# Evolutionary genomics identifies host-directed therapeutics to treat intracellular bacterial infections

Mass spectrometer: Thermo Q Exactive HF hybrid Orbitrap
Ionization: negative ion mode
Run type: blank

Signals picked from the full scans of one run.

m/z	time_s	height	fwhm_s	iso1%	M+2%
288.983	527	6.2e4	3	-	-
234.042	527	1.3e5	7	-	-
238.961	527	7.1e4	3	-	-
91.000	527	6.1e4	2	-	-
217.052	528	3.8e5	7	-	-
388.982	528	1.8e5	6	-	-
291.006	528	1.6e5	9	-	-
120.994	528	8.0e4	23	-	-
421.066	528	7.6e4	3	-	-
300.961	528	1.9e5	7	-	-
171.047	528	1.6e5	7	-	-
272.065	528	1.1e5	3	-	-
207.023	528	7.8e4	4	-	-
231.994	528	7.6e4	4	-	-
486.960	528	6.4e4	6	-	-
324.161	528	4.7e4	2	-	-
174.088	529	2.0e5	3	-	-
131.082	529	9.3e4	3	-	-
239.034	529	8.5e4	4	-	-
181.132	529	7.5e4	2	-	-
248.922	530	2.1e5	36	-	-
213.880	530	1.3e5	35	-	-
172.931	530	6.2e4	3	-	-
231.999	530	5.9e4	6	22	-
160.935	530	4.6e4	22	-	-
96.971	530	6.0e4	3	-	-
78.959	531	2.8e5	9	-	-
134.895	531	7.9e4	32	-	-
246.987	532	1.4e5	3	-	-
412.882	532	1.2e5	15	-	-
258.916	532	8.0e4	14	-	-
198.918	532	7.7e4	16	-	-
96.987	532	6.5e4	5	-	-
221.903	533	6.8e4	27	-	-
232.944	533	1.0e5	13	-	-
78.959	533	3.1e5	4	-	-
237.898	534	1.4e5	40	-	-
316.853	534	9.7e4	13	-	-
96.953	534	6.8e4	5	-	-
216.854	534	5.4e4	15	-	-
